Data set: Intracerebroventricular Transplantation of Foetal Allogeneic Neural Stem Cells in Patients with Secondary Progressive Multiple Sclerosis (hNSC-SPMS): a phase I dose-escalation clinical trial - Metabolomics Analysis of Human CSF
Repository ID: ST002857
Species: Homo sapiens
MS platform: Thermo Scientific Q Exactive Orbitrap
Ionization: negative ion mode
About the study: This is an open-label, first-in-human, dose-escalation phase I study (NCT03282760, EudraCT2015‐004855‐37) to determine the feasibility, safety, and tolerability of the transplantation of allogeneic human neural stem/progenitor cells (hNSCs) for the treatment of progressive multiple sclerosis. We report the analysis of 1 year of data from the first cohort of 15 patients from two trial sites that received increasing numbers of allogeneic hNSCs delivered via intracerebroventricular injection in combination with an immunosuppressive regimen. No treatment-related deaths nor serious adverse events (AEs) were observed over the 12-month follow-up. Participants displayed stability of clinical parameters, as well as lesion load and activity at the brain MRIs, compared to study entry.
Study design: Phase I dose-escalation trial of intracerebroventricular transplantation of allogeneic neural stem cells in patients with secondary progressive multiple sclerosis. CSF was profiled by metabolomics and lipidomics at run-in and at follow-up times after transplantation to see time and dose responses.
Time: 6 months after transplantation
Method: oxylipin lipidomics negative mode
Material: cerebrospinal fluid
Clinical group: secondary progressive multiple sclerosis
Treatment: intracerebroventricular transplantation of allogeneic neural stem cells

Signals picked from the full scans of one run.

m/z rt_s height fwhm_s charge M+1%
312.9346 130 2.7e4 2 - -
326.9256 130 2.7e4 4 - -
122.0347 130 2.6e4 26 - -
496.0147 130 2.5e4 2 - -
229.0114 130 2.5e4 4 - -
306.9309 130 2.5e4 3 - -
315.1453 130 2.5e4 23 - -
246.9669 130 2.4e4 2 - -
212.0453 130 2.3e4 2 - -
281.0101 130 1.5e5 5 - -
220.9756 130 7.8e4 4 - -
267.9642 130 5.0e4 4 - -
223.9739 130 4.2e4 3 - -
499.9495 130 4.0e4 4 - -
265.9657 130 3.3e4 4 - -
307.9685 131 3.6e4 5 - -
156.9984 131 3.6e4 127 - -
279.0309 131 2.8e4 5 - -
179.0707 131 2.7e4 94 - -
375.1665 131 2.2e4 4 - -
541.2660 131 2.4e5 3 1 31
310.9630 131 7.0e4 5 - -
285.1347 131 3.1e4 24 - -
168.9885 131 2.9e4 11 - -
609.2536 131 2.8e4 2 - -
263.0087 131 2.6e4 67 - -
657.2774 131 2.2e4 2 - -
355.9875 131 9.0e4 6 - -
281.9686 132 6.6e4 7 - -
213.1130 132 5.6e4 31 - -
311.9606 132 3.8e4 8 - -
225.1130 132 3.4e4 24 - -
169.0862 132 3.3e4 109 - -
223.3759 132 2.4e4 5 - -
117.0593 132 2.3e4 2 - -
300.9341 132 2.2e4 4 - -
287.1508 132 2.2e4 35 - -
267.1240 132 2.2e4 21 - -
239.4456 132 2.2e4 4 - -
241.1083 132 4.4e4 42 - -
155.0705 132 3.0e4 90 - -
341.1607 132 2.1e4 19 - -
422.0710 133 3.4e4 2 - -
348.0338 133 3.1e4 3 - -
185.0997 133 2.9e4 2 - -
327.9752 133 2.4e4 3 - -
153.0912 133 3.7e4 22 - -
299.1502 133 3.2e4 25 - -
257.1034 134 4.8e4 23 - -
138.0186 134 6.9e4 5 - -
121.0283 135 1.4e5 178 - -
214.1445 135 1.2e5 3 - -
329.1610 135 2.7e4 31 - -
539.2502 135 1.6e5 2 1 31
283.1190 135 2.7e4 22 - -
216.9663 135 2.6e4 89 - -
210.9499 135 2.3e4 71 - -
355.1767 135 2.2e4 16 - -
495.2239 135 2.3e5 3 1 24
339.9560 135 1.9e5 3 - -
226.0065 135 1.8e5 3 - -
485.9778 135 1.1e5 2 1 25
279.0128 135 9.6e4 3 - -
343.9620 135 8.5e4 3 - -
199.0972 135 5.9e4 36 - -
459.9991 135 5.2e4 2 - -
340.9651 135 5.2e4 3 - -
365.9038 135 4.9e4 3 - -
331.0091 135 4.4e4 2 - -
331.0711 135 3.8e4 3 - -
273.1351 135 3.6e4 45 - -
367.9008 135 3.4e4 3 - -
517.2060 135 3.4e4 3 - -
324.9916 135 3.1e4 2 - -
330.9262 135 3.0e4 2 - -
335.9608 135 2.9e4 9 - -
342.9641 135 2.9e4 1 - -
315.0586 135 2.7e4 13 - -
372.0661 135 2.4e4 87 - -
344.9605 135 2.3e4 1 - -
281.1393 135 2.2e4 14 - -
175.0968 135 2.2e4 5 - -
301.1663 135 2.1e4 14 - -
419.0512 135 2.1e4 80 - -
277.0158 136 2.5e5 2 - -
535.9970 136 2.0e5 2 1 38
329.9273 136 1.9e5 3 - -
242.0377 136 1.9e5 2 - -
243.0357 136 1.5e5 3 - -
287.0447 136 1.5e5 3 - -
227.0042 136 1.3e5 3 - -
311.0029 136 8.3e4 3 - -
296.9589 136 7.7e4 2 - -
222.6790 136 7.6e4 3 - -
118.9256 136 7.6e4 9 - -
291.0161 136 7.0e4 3 - -
331.9243 136 6.8e4 3 - -
309.0142 136 5.1e4 3 - -
507.9593 136 4.6e4 2 - -
285.0035 136 4.0e4 3 - -
168.1022 136 4.0e4 147 - -
127.0390 136 3.8e4 107 - -
298.9542 136 3.7e4 3 - -
297.9565 136 2.9e4 3 - -
269.1397 136 2.7e4 24 - -
189.9563 136 2.4e4 56 - -
172.1052 136 2.3e4 17 - -
389.9387 136 2.3e4 2 - -
288.0439 136 2.1e4 2 - -
223.3754 136 8.0e4 3 - -
182.9879 136 6.6e4 3 - -
222.6836 136 5.2e4 3 - -
188.1003 136 2.8e4 15 - -
145.9662 136 2.6e4 35 - -
229.0689 136 2.6e4 56 - -
340.9551 136 2.4e4 2 - -
313.1661 136 2.4e4 26 - -
227.2015 136 2.3e4 19 - -
204.9661 136 2.2e4 85 - -
327.1452 136 2.2e4 21 - -
145.0860 136 6.0e4 67 - -
500.0905 136 3.9e4 82 - -
584.1388 136 3.4e4 95 - -
171.0193 136 3.4e4 147 - -
311.1502 136 2.1e4 23 - -
729.1791 137 7.0e4 144 - -
335.9166 137 2.2e4 69 - -
171.1019 138 2.3e5 22 - -
525.2708 138 3.8e4 2 - -
178.9483 138 2.2e4 83 - -
283.1555 139 2.6e4 16 - -
207.9308 139 4.7e4 65 - -
305.0884 139 2.8e4 5 - -
236.9121 139 2.1e4 73 - -
297.0752 139 3.1e5 3 1 9
506.0369 139 9.6e4 3 1 25
406.0210 139 8.5e4 3 1 21
364.0216 139 8.2e4 3 - -
150.9877 139 7.4e4 4 - -
576.1160 139 5.5e4 2 - -
341.0648 139 5.3e4 3 - -
323.0543 139 5.2e4 3 - -
361.0235 139 5.2e4 3 - -
351.1305 139 5.1e4 3 - -
259.0828 139 5.0e4 5 - -
329.1762 139 5.0e4 2 - -
329.0736 139 3.9e4 3 - -
243.0878 139 3.8e4 3 - -
395.9920 139 3.7e4 3 - -
315.0842 139 3.4e4 3 - -
363.0240 139 3.4e4 3 - -
487.1831 139 3.0e4 2 - -
528.0189 139 2.7e4 2 - -
387.9608 139 2.7e4 3 - -
480.0582 139 2.6e4 2 - -
432.0092 139 2.4e4 2 - -
277.0934 139 2.3e4 2 - -
404.0416 139 2.3e4 2 - -
552.1490 139 2.3e4 79 - -
343.1764 139 2.2e4 15 - -
377.0673 139 2.1e4 2 - -
279.1094 139 2.0e4 2 - -
301.0060 140 1.4e5 4 - -
405.1920 140 5.8e4 2 - -
303.1454 140 4.2e4 4 - -
385.9635 140 4.1e4 3 - -
353.0138 140 3.3e4 2 - -
239.0905 140 2.9e4 17 - -
302.0053 140 2.6e4 4 - -
282.9949 140 2.3e4 4 - -
351.0685 140 2.2e4 3 - -
218.9821 140 2.4e5 142 - -
301.0234 140 6.1e4 4 - -
171.9461 140 2.5e4 36 - -
300.0256 141 9.2e4 3 - -
257.1396 141 5.4e4 22 - -
551.1483 141 5.1e4 89 - -
164.9303 142 2.1e4 64 - -
407.2078 142 1.9e5 2 - -
331.1917 142 3.8e4 2 - -
227.1287 142 5.2e4 63 - -
225.9153 142 2.3e4 53 - -
245.1396 143 3.1e4 14 - -
290.9406 143 2.3e4 63 - -
130.0651 143 2.1e4 4 - -
435.0824 143 3.0e4 137 - -
481.2449 143 2.3e4 2 - -
428.0931 144 2.6e4 4 - -
411.1581 144 1.7e5 5 1 24
541.2657 144 3.9e4 2 - -
583.1388 145 7.0e4 143 - -
231.1236 145 2.9e4 4 - -
179.9356 145 2.5e4 61 - -
465.2125 145 2.5e4 4 - -
385.9617 145 1.3e5 2 1 17
357.0077 145 1.1e5 3 1 19
287.0447 145 8.0e4 3 - -
235.9444 145 7.5e4 63 - -
340.9639 145 6.1e4 3 - -
309.0142 145 5.1e4 3 - -
383.9824 145 4.4e4 3 - -
331.0709 145 3.3e4 3 - -
161.0124 145 3.3e4 79 - -
390.0769 145 3.3e4 145 - -
232.9884 145 3.2e4 71 - -
357.9667 145 2.4e4 1 - -
745.1395 145 2.2e4 62 - -
411.9498 145 2.1e4 3 - -
226.0065 146 2.1e5 3 - -
242.0378 146 1.8e5 3 - -
243.0357 146 1.5e5 2 - -
291.0161 146 1.5e5 2 - -
227.0042 146 1.5e5 3 - -
277.0158 146 1.1e5 2 - -
223.3756 146 1.0e5 4 - -
343.9620 146 1.0e5 3 - -
365.9038 146 1.0e5 3 1 23
485.9777 146 9.5e4 2 1 25
375.9328 146 9.2e4 3 - -
331.0090 146 8.8e4 3 - -
118.9256 146 6.8e4 9 - -
279.0129 146 6.0e4 2 - -
377.9295 146 4.8e4 3 - -
283.0862 146 4.0e4 3 - -
342.9645 146 3.2e4 3 - -
459.9992 146 3.0e4 2 - -
507.9592 146 2.9e4 2 - -
329.9273 146 2.9e4 3 - -
344.9606 146 2.9e4 1 - -
333.9334 146 2.7e4 1 - -
202.1160 146 2.1e4 5 - -
303.9890 146 1.6e5 71 1 12
301.0234 146 9.8e4 3 - -
222.6828 146 8.1e4 3 - -
235.9260 146 7.6e4 71 - -
187.1333 146 5.5e4 38 - -
239.9030 146 3.9e4 69 - -
145.9298 146 3.6e4 42 - -
645.1311 146 2.7e4 87 - -
355.0285 146 2.7e4 1 - -
367.0139 146 2.4e4 1 - -
193.0977 146 2.3e4 51 - -
300.0256 146 1.4e5 3 - -
222.6786 146 5.0e4 3 - -
743.1404 146 3.3e4 142 - -
353.0139 146 3.2e4 2 - -
446.0852 147 3.9e4 103 - -
270.0788 147 1.7e5 2 1 20
185.1177 147 1.1e5 86 - -
403.1975 147 2.9e4 5 - -
236.0964 147 2.6e4 2 - -
327.9743 147 4.1e4 4 - -
355.9691 147 2.2e4 2 - -
201.1128 148 1.6e5 8 - -
223.0945 148 2.5e4 6 - -
224.0321 149 7.8e4 5 - -
282.9950 149 2.4e4 7 - -
303.0029 149 2.4e4 2 - -
301.0060 149 1.6e5 3 - -
285.0897 149 3.5e4 2 - -
302.0053 149 3.1e4 2 - -
152.0344 149 2.1e4 26 - -
182.1180 149 2.1e4 81 - -
159.1018 150 1.0e5 6 - -
583.2567 150 3.3e4 2 - -
375.0249 150 2.4e4 7 - -
228.1603 150 1.2e5 3 1 15
253.9551 151 4.4e4 65 - -
353.0138 151 2.5e4 2 - -
300.0256 152 9.4e4 3 - -
301.0235 152 7.6e4 4 - -
171.9461 152 2.6e4 32 - -
104.9267 152 2.1e4 62 - -
118.9257 153 6.1e4 9 - -
170.8325 153 2.4e4 67 - -
409.2236 154 2.4e4 2 - -
417.2133 156 4.1e4 6 - -
411.2392 156 5.7e4 2 - -
287.1504 156 2.9e4 9 - -
226.9971 156 3.5e4 71 - -
487.2553 157 4.9e4 6 1 33
367.1588 158 8.2e4 2 1 20
271.1555 158 5.1e4 9 - -
125.8720 158 2.5e4 43 - -
180.9726 159 1.1e5 72 - -
277.0159 159 3.9e4 2 - -
485.9781 159 2.6e4 2 - -
365.9038 159 2.3e4 2 - -
287.0447 159 3.0e5 2 - -
242.0378 159 2.2e5 2 1 11
211.0460 159 2.0e5 2 - -
243.0358 159 1.7e5 2 - -
371.1901 159 1.3e5 2 1 24
297.1475 159 1.1e5 2 - -
168.9986 159 1.0e5 3 - -
178.9770 159 9.9e4 71 - -
151.9875 159 6.1e4 2 - -
288.0440 159 3.8e4 2 - -
152.9672 159 3.5e4 2 - -
385.9619 159 3.5e4 2 - -
127.0389 159 3.2e4 6 - -
152.9846 159 3.2e4 2 - -
343.9620 159 2.9e4 2 - -
289.0416 159 2.9e4 2 - -
213.0253 159 2.2e4 2 - -
285.1710 160 2.4e4 7 - -
230.9557 161 2.1e4 56 - -
243.0696 162 5.2e4 2 - -
180.9232 162 2.4e4 73 - -
659.3957 162 1.2e5 2 1 36
355.1767 162 2.4e4 3 - -
197.1178 162 2.3e4 87 - -
333.2076 163 3.0e4 2 - -
206.9723 163 3.1e4 71 - -
572.1124 163 2.9e4 92 - -
339.1816 164 2.5e4 3 - -
223.3754 164 2.2e4 8 - -
369.1744 165 5.8e4 2 - -
215.1286 165 1.1e5 10 - -
339.9196 165 3.5e4 71 - -
239.9493 165 2.4e4 66 - -
431.2289 166 1.1e5 6 1 24
245.0832 166 4.2e4 2 - -
453.2111 167 2.3e4 5 - -
208.0613 167 2.1e4 9 - -
249.9782 167 2.2e5 69 - -
118.9256 167 5.5e4 5 - -
166.0499 167 2.3e4 14 - -
310.1639 168 1.0e5 3 1 17
255.1241 168 4.0e4 4 - -
267.0725 168 2.8e4 102 - -
264.1584 169 3.7e4 3 - -
237.0438 169 3.0e4 5 - -
300.1350 169 2.7e4 3 - -
775.6806 169 2.5e4 2 - -
225.1494 169 2.3e4 6 - -
226.9867 170 7.8e4 5 - -
205.9880 170 2.1e4 50 - -
130.9826 170 4.1e4 144 - -
150.9818 171 2.1e4 50 - -
355.0107 171 2.0e4 2 - -
300.0257 171 1.7e5 3 - -
301.0234 171 1.2e5 2 - -
225.0074 171 1.2e5 4 - -
345.0322 171 5.6e4 2 - -
353.0139 171 4.5e4 2 - -
367.0141 171 4.4e4 2 - -
251.0961 172 5.7e4 5 - -
255.1604 172 2.3e4 32 - -
152.9776 172 4.9e4 71 - -
221.9830 172 2.8e4 67 - -
301.1662 174 2.1e4 7 - -
369.1744 174 9.9e4 2 1 18
158.8922 177 4.4e4 73 - -
304.0399 179 4.0e4 4 - -
273.1711 179 5.9e4 12 - -
269.1398 179 2.4e4 4 - -
173.1175 180 9.5e4 34 - -
127.0388 181 2.9e4 4 - -
304.9648 181 2.8e4 2 - -
377.0042 181 2.3e4 3 - -
181.8968 181 2.2e4 66 - -
221.0817 181 2.0e5 5 1 12
289.0696 181 4.3e4 4 - -
302.0052 182 7.2e4 3 - -
303.0028 182 5.7e4 3 - -
347.0115 182 5.5e4 2 - -
282.9951 182 5.1e4 4 - -
613.3597 182 4.0e4 3 1 38
281.1371 183 3.4e4 7 - -
127.0386 183 2.4e4 2 - -
211.1335 183 2.5e4 40 - -
299.1866 184 3.3e4 8 - -
362.1726 184 2.7e4 2 - -
375.0248 185 2.1e5 3 1 32
357.0142 185 9.0e4 4 1 26
229.1443 186 1.3e5 7 1 16
315.0582 186 2.3e5 3 - -
403.9461 186 1.1e5 2 1 22
351.0347 186 9.3e4 3 - -
291.0162 186 8.0e4 3 - -
413.9749 186 6.2e4 2 1 25
300.0432 186 5.4e4 3 - -
353.0315 186 4.7e4 2 - -
385.0214 186 4.2e4 2 - -
316.0572 186 4.2e4 3 - -
439.1531 186 3.4e4 7 1 31
317.0545 186 3.0e4 2 - -
359.0222 186 2.7e4 2 - -
194.0487 186 2.1e4 57 - -
511.2914 187 9.3e4 2 1 28
261.0746 187 4.4e4 3 - -
365.0346 187 2.4e4 2 - -
239.0923 187 3.1e5 3 1 14
195.1021 187 8.8e4 3 - -
127.0388 188 2.6e4 7 - -
249.1132 188 5.4e4 6 - -
624.3395 188 4.0e4 2 - -
283.2646 188 3.0e4 90 - -
218.1187 189 2.3e4 2 - -
